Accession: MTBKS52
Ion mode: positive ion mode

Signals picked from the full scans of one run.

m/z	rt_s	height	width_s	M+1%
111.519	993	1.0e1	4	-
637.639	994	3.3e1	4	-
548.511	994	3.2e1	5	-
573.514	994	2.6e1	5	-
112.089	994	1.9e1	14	-
511.505	994	1.5e1	5	-
336.323	994	1.2e1	5	-
554.568	994	4.7e1	26	-
591.567	994	4.3e1	36	-
536.529	994	4.2e1	4	-
630.592	994	3.9e1	4	-
540.551	994	3.6e1	17	-
102.131	994	3.1e1	18	-
561.517	994	2.9e1	9	-
643.591	994	2.7e1	8	-
587.529	994	2.7e1	7	-
496.486	994	2.4e1	6	-
341.271	994	1.9e1	7	-
487.377	994	1.8e1	3	-
313.237	995	2.7e1	7	-
625.643	995	2.5e1	7	-
569.593	995	2.5e1	5	-
572.520	995	2.3e1	4	-
731.621	995	2.1e1	2	-
478.436	995	1.4e1	3	-
795.560	995	1.0e1	4	-
590.565	995	4.9e1	7	-
586.518	995	3.2e1	4	-
718.718	995	3.0e1	5	-
629.574	995	2.9e1	4	-
677.679	995	2.3e1	5	-
712.669	995	2.2e1	5	-
617.569	996	3.8e1	4	-
577.547	996	3.6e1	28	-
313.241	996	3.0e1	8	-
522.508	996	3.0e1	4	-
657.608	996	2.8e1	5	-
512.518	996	2.3e1	3	-
555.561	996	2.1e1	5	-
570.608	996	1.8e1	6	-
641.562	996	1.6e1	5	-
259.158	996	1.1e1	8	-
338.352	996	4.8e1	5	-
575.526	996	3.1e1	4	-
547.495	996	3.1e1	13	-
569.583	996	3.1e1	5	-
541.553	996	2.1e1	7	-
526.432	996	1.7e1	5	-
612.183	996	1.7e1	4	-
273.172	996	1.6e1	4	-
582.591	997	4.7e1	7	-
579.568	997	3.8e1	9	-
621.607	997	3.8e1	5	-
637.654	997	2.9e1	5	-
663.646	997	2.6e1	6	-
686.658	997	2.6e1	5	-
586.540	997	2.6e1	6	-
755.653	997	1.0e1	4	-
625.214	997	1.0e1	2	-
607.598	998	4.9e1	18	-
595.599	998	4.6e1	23	-
616.577	998	4.6e1	6	-
537.520	998	2.9e1	4	-
659.624	998	2.9e1	8	-
539.543	998	2.5e1	10	-
583.613	998	1.9e1	2	-
495.454	998	1.5e1	4	-
514.545	998	1.2e1	7	-
642.588	998	3.7e1	3	-
560.513	998	2.9e1	5	-
764.542	998	1.6e1	4	-
598.638	998	1.4e1	5	-
384.351	998	1.1e1	6	-
644.605	999	4.7e1	7	-
441.360	999	2.8e1	4	-
556.584	999	2.6e1	5	-
756.723	999	1.7e1	4	-
707.477	999	1.7e1	3	-
473.342	999	2.1e1	3	-
184.992	999	1.9e1	5	-
653.566	999	1.8e1	4	-
452.404	999	1.5e1	3	-
339.353	999	1.4e1	5	-
379.319	999	1.1e1	3	-
662.642	1000	4.3e1	7	-
443.346	1000	3.1e1	9	-
559.498	1000	2.4e1	5	-
585.504	1000	2.0e1	6	-
603.557	1000	3.9e1	11	-
401.294	1000	3.3e1	11	-
445.324	1000	2.7e1	3	-
521.489	1000	1.5e1	3	-
105.956	1000	1.3e1	6	-
691.705	1000	1.3e1	3	-
484.487	1000	1.3e1	5	-
648.634	1001	4.9e1	10	-
436.352	1001	4.8e1	4	-
524.524	1001	3.9e1	12	-
605.573	1001	3.3e1	4	-
422.335	1001	3.2e1	5	-
437.361	1001	1.8e1	5	-
674.649	1001	3.8e1	4	-
548.519	1001	3.5e1	4	-
642.599	1001	2.8e1	3	-
609.605	1002	3.9e1	6	-
546.503	1002	2.6e1	11	-
553.558	1002	2.5e1	3	-
564.559	1002	4.7e1	5	-
593.584	1002	4.6e1	9	-
549.510	1002	2.9e1	5	-
112.091	1002	2.6e1	6	-
399.306	1002	2.6e1	5	-
664.474	1002	1.6e1	4	-
575.419	1002	1.3e1	5	-
380.340	1002	1.1e1	4	-
357.268	1003	4.3e1	19	-
647.629	1003	3.2e1	4	-
372.321	1003	3.0e1	4	-
784.594	1003	2.5e1	4	-
504.453	1003	1.4e1	4	-
265.966	1003	1.3e1	10	-
139.994	1003	1.1e1	6	-
660.633	1003	4.7e1	10	-
619.593	1003	4.5e1	18	-
616.587	1003	4.4e1	3	-
638.663	1003	3.7e1	7	-
522.505	1003	3.6e1	6	-
637.626	1003	3.5e1	3	-
751.537	1003	2.0e1	10	-
498.508	1003	1.5e1	6	-
538.542	1004	4.2e1	4	-
617.574	1004	3.4e1	6	-
649.647	1004	3.3e1	10	-
750.741	1004	1.6e1	5	-
570.602	1004	1.6e1	3	-
355.278	1004	1.6e1	5	-
644.617	1004	4.1e1	7	-
662.656	1004	4.0e1	4	-
652.666	1004	3.9e1	7	-
671.622	1004	3.2e1	8	-
535.508	1004	2.6e1	3	-
508.482	1004	2.3e1	8	-
341.275	1004	2.2e1	4	-
509.487	1004	2.1e1	4	-
494.478	1004	1.5e1	5	-
124.092	1004	1.3e1	10	-
552.553	1005	5.0e1	14	-
602.569	1005	4.2e1	5	-
385.300	1005	3.2e1	3	-
700.654	1005	3.0e1	7	-
102.092	1005	2.2e1	8	-
521.488	1005	1.9e1	6	-
728.718	1005	1.3e1	6	-
147.940	1005	1.2e1	5	-
424.362	1005	1.2e1	4	-
605.580	1005	4.2e1	13	-
704.705	1005	3.4e1	9	-
657.606	1005	3.1e1	7	-
514.531	1005	1.5e1	9	-
331.217	1005	1.4e1	3	-
170.100	1005	1.2e1	7	-
140.999	1005	9.1e0	3	-
646.624	1006	4.9e1	17	-
536.522	1006	4.1e1	9	-
600.531	1006	3.8e1	3	-
561.498	1006	3.1e1	5	-
629.574	1006	3.0e1	8	-
217.109	1006	2.4e1	9	-
506.468	1006	1.9e1	6	-
626.666	1006	1.6e1	3	-
727.673	1006	1.5e1	3	-
667.715	1006	9.1e0	5	-
647.614	1006	4.2e1	5	-
579.570	1006	3.5e1	4	-
609.618	1006	3.3e1	5	-
443.334	1006	3.0e1	5	-
714.683	1006	2.5e1	12	-
597.621	1006	2.5e1	4	-
572.522	1006	2.0e1	6	-
519.479	1006	2.0e1	5	-
484.496	1006	1.5e1	6	-
619.584	1007	4.2e1	3	-
587.540	1007	2.6e1	4	-
613.537	1007	2.3e1	6	-
171.150	1007	1.0e1	4	-
616.578	1007	4.1e1	4	-
538.532	1007	3.9e1	4	-
591.554	1007	3.7e1	7	-
651.660	1007	3.2e1	3	-
589.550	1007	3.1e1	12	-
512.515	1007	2.7e1	13	-
627.563	1007	2.6e1	5	-
436.348	1007	1.7e1	5	-
474.364	1007	1.3e1	4	-
512.393	1007	1.2e1	5	-
305.160	1007	9.1e0	5	-
602.560	1008	4.4e1	4	-
549.505	1008	3.3e1	4	-
535.503	1008	3.2e1	3	-
675.655	1008	3.2e1	10	-
511.502	1008	1.8e1	7	-
494.465	1008	1.6e1	3	-
545.488	1008	1.5e1	5	-
704.581	1008	1.5e1	4	-
791.612	1008	1.3e1	4	-
384.345	1008	9.1e0	4	-
596.606	1008	5.2e1	5	-
635.632	1008	3.7e1	5	-
661.641	1008	3.5e1	8	-
600.545	1008	3.4e1	12	-
682.659	1008	3.1e1	6	-
655.600	1008	2.1e1	5	-
182.195	1009	4.8e1	20	-
567.561	1009	4.1e1	12	-
649.635	1009	3.5e1	8	-
539.530	1009	3.2e1	5	-
626.565	1009	2.7e1	4	-
709.491	1009	1.7e1	3	-
751.727	1009	1.0e1	5	-
559.499	1009	2.3e1	7	-
763.528	1009	2.1e1	7	-
498.506	1009	1.8e1	4	-
124.088	1009	1.8e1	5	-
555.461	1009	1.6e1	4	-
480.456	1009	1.5e1	6	-
527.444	1009	1.2e1	5	-
304.978	1009	1.1e1	4	-
541.129	1010	1.4e1	5	-
515.422	1010	1.2e1	7	-
184.990	1010	1.1e1	7	-
660.647	1010	4.3e1	11	-
406.335	1010	4.1e1	9	-
581.592	1010	3.7e1	3	-
520.487	1010	2.7e1	5	-
538.176	1010	2.1e1	3	-
582.602	1011	5.1e1	12	54
603.568	1011	3.5e1	4	-
643.586	1011	3.2e1	5	-
670.628	1011	3.0e1	10	-
535.488	1011	2.9e1	6	-
415.292	1011	2.3e1	9	-
685.454	1011	2.0e1	11	-
250.184	1011	1.9e1	6	-
756.674	1011	1.8e1	6	-
610.630	1011	4.9e1	3	-
619.594	1011	4.7e1	11	-
630.597	1011	4.4e1	14	-
512.525	1011	2.7e1	4	-
750.536	1011	2.6e1	3	-
654.583	1011	2.4e1	4	-
605.414	1011	2.3e1	4	-
112.090	1011	1.8e1	6	-
424.377	1011	1.2e1	4	-
167.038	1011	1.0e1	5	-
621.610	1012	4.9e1	13	-
593.575	1012	4.1e1	5	-
617.581	1012	3.7e1	3	-
599.530	1012	3.1e1	12	-
559.492	1012	2.8e1	5	-
392.295	1012	2.8e1	8	-
574.541	1012	2.7e1	5	-
615.576	1012	2.1e1	5	-
518.474	1012	1.7e1	5	-
595.590	1012	4.3e1	7	-
686.645	1012	4.2e1	7	-
586.532	1012	3.1e1	4	-
675.670	1012	2.2e1	7	-
338.350	1013	4.4e1	6	-
690.682	1013	4.1e1	4	-
676.681	1013	4.1e1	4	-
644.618	1013	3.9e1	5	-
548.520	1013	3.5e1	8	-
445.322	1013	3.1e1	4	-
573.506	1013	2.9e1	5	-
525.522	1013	2.3e1	8	-
626.665	1013	2.1e1	5	-
597.517	1013	1.8e1	4	-
726.696	1013	1.7e1	6	-
533.379	1013	1.5e1	5	-
457.362	1013	1.3e1	4	-
124.092	1013	1.2e1	5	-
648.644	1013	5.1e1	5	-
182.193	1013	4.8e1	5	-
607.599	1013	4.4e1	9	-
680.683	1013	4.1e1	4	-
565.545	1013	3.1e1	5	-
494.470	1013	2.1e1	4	-
512.416	1013	1.1e1	4	-
609.608	1014	4.3e1	8	-
591.562	1014	4.0e1	4	-
524.518	1014	4.0e1	14	-
613.545	1014	3.1e1	5	-
570.590	1014	2.6e1	3	-
724.694	1014	2.4e1	5	-
575.402	1014	1.4e1	4	-
301.148	1014	1.1e1	3	-
538.530	1014	5.2e1	6	-
718.712	1014	3.2e1	10	-
719.704	1014	1.9e1	6	-
102.092	1014	1.8e1	6	-
265.960	1014	1.6e1	4	-
552.547	1015	5.1e1	8	-
646.619	1015	4.9e1	4	-
664.673	1015	4.1e1	4	-
563.534	1015	3.3e1	8	-
698.638	1015	2.4e1	6	-
497.487	1015	2.0e1	7	-
215.130	1015	1.6e1	7	-
568.584	1015	5.0e1	8	-
581.583	1015	3.9e1	7	-
385.304	1015	2.7e1	7	-
750.532	1015	2.5e1	5	-
763.550	1015	2.3e1	5	-
757.688	1015	1.1e1	3	-
688.669	1016	3.8e1	6	-
554.557	1016	3.7e1	4	-
631.600	1016	3.4e1	6	-
627.555	1016	2.9e1	5	-
694.711	1016	2.5e1	9	-
544.482	1016	2.0e1	7	-
557.476	1016	2.0e1	6	-
705.518	1016	1.7e1	5	-
498.502	1016	2.1e1	3	-
402.286	1016	1.0e1	4	-
664.665	1017	4.1e1	9	-
553.552	1017	3.6e1	12	-
690.696	1017	3.6e1	4	-
720.707	1017	3.0e1	7	-
217.110	1017	2.8e1	14	-
584.615	1017	1.9e1	4	-
136.024	1017	1.6e1	5	-
708.499	1017	1.4e1	6	-
527.415	1017	1.1e1	3	-
672.641	1017	3.5e1	5	-
510.505	1017	2.9e1	7	-
511.493	1017	2.3e1	9	-
509.487	1017	1.8e1	4	-
735.720	1017	1.6e1	5	-
528.560	1017	1.5e1	4	-
493.453	1017	1.3e1	4	-
740.689	1017	1.2e1	4	-
554.576	1018	5.0e1	5	-
616.580	1018	4.9e1	6	-
679.677	1018	3.8e1	4	-
574.532	1018	3.1e1	5	-
540.557	1018	3.9e1	6	-
584.522	1018	2.8e1	5	-
724.683	1018	2.6e1	7	-
958.555	1019	3.3e1	2	-
572.512	1019	3.0e1	4	-
149.028	1019	2.2e1	7	-
952.592	1019	2.1e1	5	-
147.934	1019	1.2e1	4	-
680.694	1019	3.2e1	5	-
567.577	1019	2.5e1	4	-
569.491	1019	1.4e1	4	-
661.655	1020	2.8e1	6	-
399.314	1020	2.7e1	2	-
360.327	1020	5.1e1	4	-
697.659	1020	4.0e1	2	-
341.371	1020	2.7e1	4	-
175.155	1020	2.3e1	3	-
508.492	1020	2.2e1	5	-
585.513	1020	1.8e1	5	-
520.480	1021	3.2e1	12	-
339.165	1021	2.9e1	3	-
542.573	1021	1.9e1	5	-
746.767	1021	1.5e1	4	-
698.660	1021	4.6e1	3	-
535.505	1021	3.2e1	3	-
522.503	1021	3.1e1	11	-
673.642	1021	2.7e1	5	-
915.466	1021	1.8e1	5	-
635.487	1021	1.5e1	4	-
738.695	1021	1.4e1	3	-
517.444	1021	1.2e1	3	-
935.540	1021	1.1e1	3	-
463.400	1021	1.0e1	5	-
563.543	1022	4.0e1	3	-
102.130	1022	3.1e1	19	-
716.711	1022	2.9e1	3	-
569.587	1022	2.7e1	5	-
956.631	1022	2.5e1	4	-
928.564	1022	1.8e1	8	-
705.528	1022	1.8e1	6	-
336.322	1022	1.5e1	6	-
649.644	1022	4.2e1	7	-
589.545	1022	4.0e1	5	-
853.467	1022	3.3e1	6	-
715.697	1022	2.5e1	7	-
975.549	1022	2.1e1	6	-
888.536	1022	1.9e1	4	-
459.335	1022	1.8e1	10	-
742.712	1022	1.7e1	4	-
933.518	1023	5.2e1	6	-
357.266	1023	4.9e1	16	-
601.548	1023	4.4e1	7	-
560.516	1023	4.1e1	20	-
534.506	1023	3.5e1	15	-
525.518	1023	3.0e1	7	-
